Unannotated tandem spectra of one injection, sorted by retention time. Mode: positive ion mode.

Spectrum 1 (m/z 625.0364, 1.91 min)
S (30-100%): 622.029
M (5-30%): 540.007; 623.032
W (0-5%): 393.970; 455.987; 475.994; 477.990; 558.017

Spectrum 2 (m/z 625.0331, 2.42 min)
S (30-100%): 622.029
M (5-30%): 540.006; 623.032
W (0-5%): 393.972; 455.988; 475.994; 477.990; 558.017

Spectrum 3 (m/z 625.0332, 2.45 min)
S (30-100%): 622.029
M (5-30%): 540.006; 623.031
W (0-5%): 393.971; 455.988; 475.994; 477.989; 558.017

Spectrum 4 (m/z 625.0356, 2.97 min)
S (30-100%): 622.029
M (5-30%): 540.006; 623.032
W (0-5%): 393.972; 475.995; 477.989; 558.016

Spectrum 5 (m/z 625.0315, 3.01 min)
S (30-100%): 622.029
M (5-30%): 540.006; 623.031
W (0-5%): 475.993; 477.989; 558.018

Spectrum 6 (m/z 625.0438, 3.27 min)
S (30-100%): 622.029
M (5-30%): 540.006; 623.033
W (0-5%): 393.971; 455.987; 475.995; 477.990; 558.017

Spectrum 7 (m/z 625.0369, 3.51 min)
S (30-100%): 622.029
M (5-30%): 540.006; 623.032
W (0-5%): 393.971; 455.989; 475.993; 477.989; 558.017

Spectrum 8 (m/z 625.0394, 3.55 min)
S (30-100%): 622.029
M (5-30%): 540.007; 623.031
W (0-5%): 393.972; 475.994; 477.989; 558.017

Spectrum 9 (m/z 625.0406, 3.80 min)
S (30-100%): 622.029
M (5-30%): 540.006; 623.032
W (0-5%): 393.972; 455.986; 475.994; 477.991; 558.017

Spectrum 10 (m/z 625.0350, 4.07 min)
S (30-100%): 622.029
M (5-30%): 540.006; 623.032
W (0-5%): 393.972; 455.988; 475.994; 477.990; 558.016

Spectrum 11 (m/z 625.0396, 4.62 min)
S (30-100%): 622.029
M (5-30%): 540.006; 623.031
W (0-5%): 393.971; 455.987; 475.993; 477.989; 558.017

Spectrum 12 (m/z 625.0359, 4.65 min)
S (30-100%): 622.029
M (5-30%): 540.006; 623.031
W (0-5%): 393.972; 455.987; 475.994; 477.989; 558.016

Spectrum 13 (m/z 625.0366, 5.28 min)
S (30-100%): 622.029
M (5-30%): 540.005; 623.031
W (0-5%): 393.971; 475.994; 477.990; 558.017

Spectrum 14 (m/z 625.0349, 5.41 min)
S (30-100%): 622.029
M (5-30%): 540.006; 623.031
W (0-5%): 393.971; 455.987; 475.993; 477.990; 558.017

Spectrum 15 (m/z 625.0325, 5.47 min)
S (30-100%): 622.029
M (5-30%): 540.006; 623.032
W (0-5%): 393.970; 475.994; 477.990; 558.016

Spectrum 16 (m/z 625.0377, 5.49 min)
S (30-100%): 622.029
M (5-30%): 540.006; 623.032
W (0-5%): 393.971; 475.995; 477.989; 558.017

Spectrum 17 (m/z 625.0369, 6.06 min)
S (30-100%): 622.029
M (5-30%): 540.006; 623.031
W (0-5%): 393.971; 455.988; 475.995; 477.990; 558.017

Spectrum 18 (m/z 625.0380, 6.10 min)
S (30-100%): 622.029
M (5-30%): 540.006; 623.031
W (0-5%): 393.970; 455.989; 475.992; 477.989; 558.016

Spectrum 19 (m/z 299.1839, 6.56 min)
S (30-100%): 88.076; 106.085; 284.295; 299.185
M (5-30%): 102.093; 140.918; 240.270

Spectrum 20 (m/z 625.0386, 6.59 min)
S (30-100%): 622.029
M (5-30%): 540.006; 623.031
W (0-5%): 393.972; 455.988; 475.994; 477.990; 558.016

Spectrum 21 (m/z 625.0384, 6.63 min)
S (30-100%): 622.029
M (5-30%): 540.006; 623.032
W (0-5%): 393.971; 475.995; 477.990; 558.017

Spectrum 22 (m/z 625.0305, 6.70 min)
S (30-100%): 622.029
M (5-30%): 540.006; 623.032
W (0-5%): 393.971; 455.989; 475.995; 477.990; 558.016

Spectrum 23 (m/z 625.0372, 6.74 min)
S (30-100%): 622.029
M (5-30%): 540.006; 623.031
W (0-5%): 393.970; 475.993; 477.989; 558.017

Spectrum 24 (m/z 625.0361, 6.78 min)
S (30-100%): 622.029
M (5-30%): 540.006; 623.032
W (0-5%): 393.972; 455.988; 475.994; 477.989; 558.017

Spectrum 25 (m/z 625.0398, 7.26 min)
S (30-100%): 622.029
M (5-30%): 540.006; 623.031
W (0-5%): 393.970; 475.993; 477.989; 558.016

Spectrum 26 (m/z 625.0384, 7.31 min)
S (30-100%): 622.029
M (5-30%): 540.006; 623.032
W (0-5%): 393.972; 455.988; 475.995; 477.991; 558.016

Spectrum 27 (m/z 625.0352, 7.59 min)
S (30-100%): 622.029
M (5-30%): 540.007; 623.031
W (0-5%): 393.970; 455.988; 475.994; 477.989; 558.016

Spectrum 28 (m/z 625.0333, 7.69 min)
S (30-100%): 622.029
M (5-30%): 540.007; 623.032
W (0-5%): 393.971; 455.988; 475.995; 477.989; 558.017

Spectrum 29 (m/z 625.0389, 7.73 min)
S (30-100%): 622.029
M (5-30%): 540.006; 623.032
W (0-5%): 393.971; 475.994; 477.990; 558.017

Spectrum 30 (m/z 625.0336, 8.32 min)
S (30-100%): 622.029
M (5-30%): 540.006; 623.032
W (0-5%): 393.971; 455.987; 475.995; 477.989; 558.017

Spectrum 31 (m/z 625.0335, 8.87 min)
S (30-100%): 622.029
M (5-30%): 540.006; 623.031
W (0-5%): 393.971; 455.988; 475.996; 477.990; 558.018

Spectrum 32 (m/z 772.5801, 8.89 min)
S (30-100%): 184.073; 629.549
M (5-30%): 628.517; 630.555
W (0-5%): 135.115; 311.312; 589.513; 631.562

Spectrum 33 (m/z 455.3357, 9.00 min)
S (30-100%): 455.333
M (5-30%): 283.267
W (0-5%): 80.947; 227.201; 256.266

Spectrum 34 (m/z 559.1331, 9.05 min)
S (30-100%): 559.131
W (0-5%): 216.922

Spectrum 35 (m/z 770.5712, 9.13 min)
S (30-100%): 184.075; 629.550
M (5-30%): 185.076; 630.555
W (0-5%): 95.083; 146.982; 267.268; 339.290; 603.520; 627.529; 631.569; 709.476; 724.497; 768.568

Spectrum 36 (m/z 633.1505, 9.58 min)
S (30-100%): 633.149
M (5-30%): 357.067
W (0-5%): 207.032; 223.068; 224.058; 225.044; 227.032; 268.998; 281.051; 283.046; 285.013; 286.013; 287.003; 301.058; 355.070; 356.069; 358.067; 361.012

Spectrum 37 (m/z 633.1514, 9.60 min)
S (30-100%): 633.150
M (5-30%): 357.070
W (0-5%): 184.889; 223.065; 224.064; 225.064; 267.001; 283.047; 285.012; 287.009; 299.061; 301.061; 343.015; 355.070; 356.069; 358.067; 361.028; 373.101

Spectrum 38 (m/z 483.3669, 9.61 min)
S (30-100%): 483.366
M (5-30%): 184.887; 228.234
W (0-5%): 195.099; 255.228; 481.235

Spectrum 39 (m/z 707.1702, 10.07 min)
S (30-100%): 707.171
M (5-30%): 184.074; 357.069
W (0-5%): 149.046; 223.064; 224.066; 284.813; 286.015; 299.066; 342.018; 343.021; 355.071; 356.074; 360.035; 361.029; 371.100; 373.093; 430.089

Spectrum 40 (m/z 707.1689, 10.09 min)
S (30-100%): 707.168
M (5-30%): 184.074; 357.072
W (0-5%): 73.047; 223.066; 225.048; 267.001; 281.050; 283.046; 286.010; 299.066; 301.061; 341.017; 343.011; 355.075; 356.070; 358.083; 429.082

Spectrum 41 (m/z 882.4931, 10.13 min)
S (30-100%): 305.981; 882.493
M (5-30%): 104.108; 283.022; 284.814; 303.986; 306.982; 307.986; 627.533
W (0-5%): 190.906; 547.638; 599.502; 880.501

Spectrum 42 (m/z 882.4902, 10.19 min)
S (30-100%): 305.980; 882.496
M (5-30%): 283.021; 303.986; 306.983; 577.518
W (0-5%): 146.981; 603.530; 627.537; 880.516

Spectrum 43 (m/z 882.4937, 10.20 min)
S (30-100%): 305.980; 882.493
M (5-30%): 104.107; 303.984; 306.981
W (0-5%): 190.902; 283.021; 599.502; 627.507; 713.577

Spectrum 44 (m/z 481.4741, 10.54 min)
S (30-100%): 226.217; 282.281
M (5-30%): 198.185; 225.234; 227.220; 243.246; 281.298; 283.284; 299.310
W (0-5%): 163.079; 244.247; 254.246; 284.288; 310.310

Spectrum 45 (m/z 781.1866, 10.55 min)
S (30-100%): 781.187
M (5-30%): 146.982; 184.072; 355.068; 356.073; 357.068; 577.519; 599.501; 723.496
W (0-5%): 282.052; 287.007; 299.064; 300.062; 358.069; 371.100; 373.097; 600.505; 724.492

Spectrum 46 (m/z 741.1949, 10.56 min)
S (30-100%): 147.065; 149.045; 221.084; 281.051; 299.062; 341.017; 355.070; 359.029; 415.036
M (5-30%): 167.055; 225.043; 239.096; 282.053; 300.064; 344.977; 416.041; 429.087; 603.535

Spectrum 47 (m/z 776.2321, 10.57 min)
S (30-100%): 184.073; 223.063; 355.069; 356.071; 371.103
M (5-30%): 267.000; 281.051; 285.011; 297.084; 299.063; 300.064; 341.021; 357.069; 359.029; 372.098; 373.098; 429.086; 445.118

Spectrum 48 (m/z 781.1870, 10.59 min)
S (30-100%): 146.983; 184.073; 577.519; 599.504; 723.493; 781.189
M (5-30%): 86.096; 124.999; 149.044; 223.067; 357.073; 578.524; 600.502; 724.497
W (0-5%): 109.101; 164.993; 339.290; 504.348

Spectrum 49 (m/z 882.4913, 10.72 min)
S (30-100%): 305.981; 882.502
M (5-30%): 104.107; 190.903; 217.116; 283.021; 306.983; 307.981; 603.541; 713.581

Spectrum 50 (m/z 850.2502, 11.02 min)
S (30-100%): 355.071; 371.101
M (5-30%): 149.047; 223.065; 266.999; 281.051; 285.010; 297.081; 299.062; 341.018; 356.072; 357.067; 359.029; 372.105; 373.095; 429.089; 430.086; 445.120

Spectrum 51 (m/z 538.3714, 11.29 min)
S (30-100%): 282.281
M (5-30%): 185.014; 189.004; 256.261; 281.296; 283.282; 284.295; 299.304; 311.291; 313.278; 318.795; 363.793; 379.786; 381.801; 408.786; 453.791; 535.325; 536.577

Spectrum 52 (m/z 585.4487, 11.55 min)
S (30-100%): 585.450
W (0-5%): 185.004; 267.118; 309.133; 325.157; 529.385; 558.016

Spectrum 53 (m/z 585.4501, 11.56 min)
S (30-100%): 585.449
M (5-30%): 529.386
W (0-5%): 123.047; 295.150; 333.165; 530.377; 558.020; 583.313

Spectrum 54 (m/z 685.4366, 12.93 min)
S (30-100%): 685.433
M (5-30%): 683.424
W (0-5%): 123.044

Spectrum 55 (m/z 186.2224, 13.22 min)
S (30-100%): 98.962; 116.972; 118.967; 126.967; 128.963
M (5-30%): 100.957; 114.957; 115.964; 117.978; 119.973; 127.974; 130.953; 148.962; 150.957; 158.958
W (0-5%): 84.948; 129.966; 132.967

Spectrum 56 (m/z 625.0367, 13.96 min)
S (30-100%): 622.029
M (5-30%): 540.006; 623.032
W (0-5%): 393.971; 455.987; 475.994; 477.989; 558.016

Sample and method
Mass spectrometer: maXis
This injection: blank or medium control
This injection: extract: ethanol; material: food; method: C18 RP-UPLC, Bruker maXis Impact QTOF
Study: ONR - Human Diet - QTOF
Repository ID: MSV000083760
